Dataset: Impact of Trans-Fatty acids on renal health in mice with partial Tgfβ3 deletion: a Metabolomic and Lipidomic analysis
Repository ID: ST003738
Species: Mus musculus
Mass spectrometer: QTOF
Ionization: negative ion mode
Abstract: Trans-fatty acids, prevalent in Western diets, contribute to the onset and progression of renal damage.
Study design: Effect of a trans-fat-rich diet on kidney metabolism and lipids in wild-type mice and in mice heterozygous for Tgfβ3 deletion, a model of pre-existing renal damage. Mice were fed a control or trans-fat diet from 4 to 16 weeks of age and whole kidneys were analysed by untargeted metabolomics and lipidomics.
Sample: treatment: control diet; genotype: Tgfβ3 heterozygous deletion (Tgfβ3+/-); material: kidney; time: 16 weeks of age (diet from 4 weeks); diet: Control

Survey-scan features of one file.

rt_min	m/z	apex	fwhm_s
33.16	192.929	2.1e3	37
33.16	398.895	1.2e3	29
33.16	191.933	1.1e3	22
33.18	348.906	1.4e3	25
33.18	666.841	1.1e3	33
33.18	514.891	9.6e2	18
33.19	398.900	1.6e3	13
33.19	644.879	1.0e3	15
33.21	446.905	2.0e3	34
33.21	194.924	1.7e3	39
33.21	592.902	1.3e3	35
33.23	148.917	1.1e3	29
33.23	345.982	9.7e2	38
33.24	396.904	2.8e3	33
33.24	442.911	2.1e3	30
33.24	328.904	1.7e3	34
33.24	1036.993	1.6e3	162
33.24	642.898	1.3e3	33
33.24	340.857	9.4e2	28
33.24	260.918	9.4e2	19
33.26	346.911	2.4e3	31
33.26	692.892	1.2e3	30
33.26	219.951	1.1e3	25
33.28	492.909	2.1e3	30
33.28	542.906	1.6e3	33
33.28	262.977	1.2e3	15
33.28	563.961	9.5e2	13
33.29	296.914	1.7e3	33
33.29	392.913	1.4e3	32
33.29	1144.925	1.0e3	40
33.31	188.943	1.6e3	12
33.31	444.905	1.5e3	48
33.33	294.953	1.3e3	43
33.33	173.909	1.3e3	25
33.33	494.904	1.2e3	28
33.34	203.973	9.8e2	25
33.38	349.904	1.3e3	11
33.38	1194.923	9.6e2	38
33.38	467.935	9.5e2	12
33.39	540.823	1.0e3	17
33.41	144.943	2.1e3	39
33.41	472.837	1.2e3	12
33.41	403.851	1.1e3	6
33.41	170.912	1.1e3	25
33.41	358.968	1.0e3	43
33.41	539.825	1.0e3	40
33.41	339.922	9.7e2	9
33.43	336.862	2.6e3	9
33.43	207.968	2.0e3	183
33.43	70.999	1.9e3	10
33.43	456.862	1.4e3	23
33.43	187.941	1.3e3	8
33.43	143.937	1.2e3	37
33.43	524.850	1.2e3	31
33.44	100.954	3.2e3	20
33.44	115.991	2.0e3	7
33.44	188.933	1.5e3	8
33.46	322.886	2.8e3	11
33.46	179.903	2.3e3	13
33.46	276.897	2.1e3	9
33.46	116.986	1.7e3	10
33.46	324.885	1.6e3	15
33.46	464.826	1.5e3	6
33.46	272.959	1.4e3	8
33.46	490.908	1.3e3	14
33.46	99.946	1.2e3	32
33.46	570.846	1.2e3	4
33.46	96.939	1.2e3	17
33.46	601.796	1.1e3	6
33.46	431.919	1.1e3	11
33.46	585.826	1.0e3	6
33.46	654.808	9.4e2	7
33.48	140.995	4.0e3	29
33.48	159.982	3.6e3	34
33.48	434.871	3.2e3	7
33.48	278.913	3.0e3	7
33.48	449.849	3.0e3	6
33.48	136.863	2.4e3	9
33.48	450.847	2.3e3	7
33.48	465.822	2.1e3	7
33.48	388.875	1.8e3	14
33.48	262.937	1.7e3	7
33.48	372.901	1.6e3	6
33.48	418.893	1.5e3	6
33.48	312.857	1.5e3	4
33.48	586.821	1.5e3	6
33.48	433.872	1.4e3	7
33.48	308.907	1.4e3	9
33.48	430.879	1.4e3	7
33.48	147.941	1.3e3	388
33.48	274.954	1.3e3	8
33.48	318.892	1.2e3	10
33.48	533.809	1.2e3	6
33.48	518.834	1.1e3	5
33.48	134.963	1.1e3	5
33.49	97.005	3.6e3	20
33.49	309.861	3.2e3	8
33.49	90.905	3.1e3	17
33.49	275.901	3.0e3	9
33.49	294.886	2.8e3	9
33.49	310.860	2.7e3	9
33.49	186.935	1.9e3	89
33.49	440.908	1.8e3	17
33.49	206.922	1.6e3	9
33.49	162.933	1.5e3	17
33.49	436.817	1.5e3	4
33.49	129.937	1.0e3	11
33.49	534.810	9.6e2	6
33.51	164.928	4.3e3	10
33.51	180.900	4.0e3	12
33.51	148.956	3.1e3	12
33.51	204.982	3.1e3	61
33.51	437.816	2.8e3	10
33.51	120.938	2.5e3	14
33.51	94.917	2.4e3	17
33.51	172.868	2.3e3	30
33.51	93.918	2.1e3	7
33.51	122.932	2.1e3	17
33.51	850.952	2.0e3	65
33.51	336.875	1.9e3	5
33.51	392.882	1.8e3	27
33.51	137.909	1.8e3	9
33.51	900.950	1.8e3	44
33.51	387.878	1.7e3	17
33.51	337.872	1.7e3	5
33.51	292.888	1.6e3	11
33.51	361.907	1.6e3	5
33.51	104.966	1.6e3	9
33.51	86.977	1.6e3	11
33.51	207.919	1.6e3	23
33.51	342.884	1.4e3	24
33.51	482.813	1.4e3	6
33.51	1019.956	1.2e3	16
33.51	724.953	1.2e3	59
33.51	213.917	1.2e3	15
33.51	272.979	1.1e3	12
33.53	217.862	4.3e3	8
33.53	338.875	3.8e3	46
33.53	129.879	3.8e3	5
33.53	1165.986	3.5e3	29
33.53	94.981	3.3e3	9
33.53	461.901	3.1e3	8
33.53	270.865	2.9e3	9
33.53	988.930	2.5e3	14
33.53	142.945	2.4e3	81
33.53	306.859	2.2e3	11
33.53	138.907	2.1e3	15
33.53	511.898	2.1e3	10
33.53	166.924	2.0e3	8
33.53	128.900	2.0e3	8
33.53	1038.927	1.9e3	12
33.53	470.850	1.6e3	7
33.53	421.844	1.6e3	5
33.53	468.833	1.4e3	4
33.53	211.918	1.3e3	17
33.53	824.945	1.2e3	12
33.53	109.904	1.1e3	11
33.54	590.971	3.7e3	6
33.54	258.982	3.7e3	12
33.54	938.933	3.6e3	14
33.54	872.941	3.2e3	9
33.54	672.955	3.0e3	7
33.54	420.853	2.9e3	9
33.54	353.875	2.6e3	8
33.54	411.904	2.3e3	9
33.54	972.936	2.1e3	13
33.54	322.977	2.0e3	9
33.54	422.851	1.8e3	7
33.54	471.931	1.5e3	9
33.54	480.879	1.4e3	6
33.54	92.902	1.4e3	24
33.54	778.956	1.4e3	6
33.54	561.894	1.4e3	5
33.54	303.880	1.3e3	4
33.54	107.907	1.2e3	9
33.54	521.926	1.2e3	7
33.54	479.893	1.2e3	6
33.54	295.987	1.2e3	8
33.54	146.987	1.2e3	12
33.56	790.958	4.3e3	7
33.56	403.874	4.3e3	8
33.56	453.871	4.2e3	7
33.56	690.965	4.0e3	7
33.56	740.962	4.0e3	7
33.56	640.968	3.9e3	6
33.56	320.861	3.9e3	7
33.56	472.968	3.7e3	6
33.56	722.952	3.6e3	7
33.56	772.949	3.5e3	7
33.56	822.945	3.5e3	8
33.56	622.958	3.4e3	7
33.56	990.945	3.1e3	9
33.56	1040.943	3.0e3	9
33.56	428.977	3.0e3	7
33.56	465.852	2.9e3	7
33.56	522.966	2.9e3	7
33.56	540.975	2.8e3	10
33.56	422.971	2.8e3	8
33.56	572.962	2.8e3	8
33.56	296.990	2.8e3	8
33.56	370.859	2.7e3	8
33.56	490.978	2.7e3	7
33.56	922.939	2.5e3	11
33.56	372.974	2.4e3	8
33.56	528.973	2.4e3	8
33.56	515.850	2.4e3	6
33.56	322.860	2.4e3	7
33.56	272.863	2.2e3	8
33.56	578.968	2.2e3	7
33.56	615.842	2.0e3	5
33.56	678.961	2.0e3	5
33.56	628.965	2.0e3	7
33.56	704.979	2.0e3	8
33.56	804.973	2.0e3	7
33.56	503.868	1.9e3	6
33.56	565.846	1.9e3	5
33.56	517.844	1.8e3	8
33.56	415.858	1.8e3	7
33.56	365.860	1.8e3	6
33.56	1090.939	1.7e3	9
33.56	728.958	1.7e3	11
33.56	1022.931	1.6e3	60
33.56	203.956	1.5e3	34
33.56	203.890	1.5e3	13
33.56	554.989	1.4e3	4
33.56	417.852	1.4e3	5
33.56	155.915	1.4e3	12
33.56	904.967	1.4e3	10
33.56	312.984	1.3e3	10
33.56	248.885	1.3e3	13
33.56	358.974	1.3e3	4
33.56	524.966	1.2e3	10
33.56	551.866	1.1e3	4
33.58	353.201	4.3e3	15
33.58	351.881	4.2e3	8
33.58	238.859	4.1e3	6
33.58	359.825	4.0e3	4
33.58	305.834	3.9e3	4
33.58	459.819	3.8e3	5
33.58	233.861	3.8e3	7
33.58	307.831	3.6e3	4
33.58	501.870	3.4e3	8
33.58	550.972	2.7e3	10
33.58	240.855	2.7e3	6
33.58	478.974	2.6e3	8
33.58	95.953	2.5e3	11
33.58	235.859	2.5e3	9
33.58	139.007	2.3e3	9
33.58	93.035	2.2e3	12
33.58	654.984	2.0e3	5
33.58	397.227	1.9e3	14
33.58	509.815	1.9e3	5
33.58	247.878	1.8e3	7
33.58	754.976	1.8e3	8
33.58	500.974	1.8e3	12
33.58	854.969	1.8e3	9
33.58	142.876	1.6e3	5
33.58	254.986	1.5e3	11
33.58	441.939	1.4e3	5
33.58	318.980	1.3e3	16
33.58	473.283	1.2e3	10
33.58	450.973	1.2e3	19
33.58	124.890	1.2e3	6
33.58	198.892	1.1e3	13
33.59	202.860	4.2e3	6
33.59	216.894	4.2e3	6
33.59	600.969	3.8e3	12
33.59	122.895	3.3e3	7
33.59	205.841	3.0e3	5
33.59	207.836	2.9e3	5
33.59	218.889	2.8e3	9
33.59	293.900	2.8e3	6
33.59	187.862	2.4e3	7
33.59	265.000	2.3e3	10
33.59	367.920	2.1e3	6
33.59	189.859	1.7e3	4
33.59	182.897	1.6e3	24
33.59	954.961	1.3e3	67
33.59	184.922	1.3e3	16
33.59	123.901	1.2e3	12
33.61	180.918	4.2e3	20
33.61	218.986	3.5e3	28
33.61	650.965	3.4e3	16
33.61	700.962	3.3e3	20
33.61	170.871	2.8e3	13
33.61	183.923	2.5e3	14
33.61	182.915	2.1e3	20
33.61	199.900	2.1e3	14
33.61	227.913	1.9e3	17
33.61	197.890	1.4e3	10
33.61	171.875	1.0e3	14
33.61	642.962	1.0e3	22
33.63	135.903	4.0e3	18
33.63	426.969	3.5e3	15
33.63	337.205	2.5e3	11
33.63	750.959	2.4e3	65
33.63	268.983	2.4e3	23
33.63	166.866	2.3e3	9
33.63	447.974	2.0e3	12
33.64	93.910	4.2e3	22
33.64	258.986	2.3e3	23
33.64	152.994	1.7e3	7
33.64	136.863	1.6e3	6
33.64	137.899	1.4e3	14
33.64	226.921	1.3e3	28
33.64	144.944	1.3e3	75
33.64	381.232	1.3e3	7
33.64	243.890	1.1e3	12
33.64	187.940	9.6e2	37
33.66	269.131	2.3e3	21
33.66	224.966	1.8e3	37
33.66	377.949	1.2e3	13
33.66	209.929	1.2e3	60
33.66	520.968	1.1e3	14
33.66	144.959	1.0e3	35
33.68	158.981	3.2e3	22
33.68	253.923	1.7e3	36
33.68	150.962	1.7e3	37
33.68	270.973	1.4e3	50
33.68	122.950	1.3e3	15
33.68	212.982	1.1e3	29
33.68	389.050	1.1e3	17
33.68	237.020	1.1e3	33
33.68	670.960	1.1e3	16
33.68	160.896	1.1e3	24
33.68	570.967	1.0e3	12
33.68	181.906	1.0e3	30
33.68	404.971	9.8e2	11
33.69	256.012	3.4e3	113
33.69	262.912	1.6e3	74
33.69	720.956	1.5e3	12
33.69	470.972	1.3e3	14
33.69	400.973	1.2e3	44
33.69	99.945	1.2e3	27
33.69	420.845	1.0e3	40
33.69	213.018	1.0e3	87
33.71	190.977	1.4e3	28
33.71	620.963	1.1e3	12
33.71	136.965	1.0e3	35
33.71	140.900	9.9e2	38
33.73	248.962	1.7e3	12
33.73	263.866	1.7e3	24
33.73	459.005	1.6e3	27
33.73	323.128	1.5e3	13
33.73	221.025	1.3e3	28
33.73	117.934	1.1e3	42
33.73	209.005	1.1e3	46
33.73	193.029	1.1e3	39
33.73	268.896	9.8e2	16
33.74	183.008	3.6e3	80
33.74	281.980	2.5e3	6
33.74	242.949	1.8e3	66
33.74	482.815	1.0e3	52
33.76	257.009	2.0e3	132
33.76	164.979	1.7e3	40
33.76	208.915	1.4e3	45
33.76	225.001	1.4e3	48
33.76	252.905	1.3e3	19
33.76	182.984	1.2e3	20
33.76	151.919	1.0e3	6
33.78	191.954	4.0e3	147
33.78	105.014	2.2e3	28
33.78	222.963	1.1e3	13
33.79	123.004	4.0e3	61
33.79	221.967	1.6e3	27
33.79	195.026	1.4e3	40
33.79	202.929	1.3e3	31
33.79	224.908	1.2e3	29
33.79	216.869	1.2e3	31
33.79	271.908	1.1e3	14
33.79	188.949	1.1e3	14
33.79	129.937	1.1e3	39
33.79	500.966	9.8e2	7
33.81	332.175	1.3e3	53
33.81	64.999	9.6e2	70
33.81	233.948	9.5e2	26
33.83	218.869	3.7e3	54
33.83	66.995	2.3e3	90
33.83	86.954	1.1e3	44
33.83	288.975	9.7e2	31
33.84	152.994	2.4e3	37
33.84	134.968	1.8e3	36
33.84	264.907	1.2e3	28
33.84	134.914	9.9e2	62
33.84	138.986	9.6e2	15
33.86	174.878	3.0e3	69
33.86	281.984	2.7e3	21
33.86	366.906	1.2e3	43
33.86	138.946	1.1e3	17
33.86	254.967	1.0e3	15
33.86	283.922	9.9e2	43
33.88	235.925	2.5e3	17
33.88	119.010	1.5e3	44
33.88	327.970	1.3e3	49
33.89	181.977	2.0e3	52
33.89	248.964	1.3e3	52
33.89	328.980	1.2e3	12
33.91	227.999	2.7e3	78
33.91	190.945	2.3e3	142
33.91	130.889	2.3e3	51
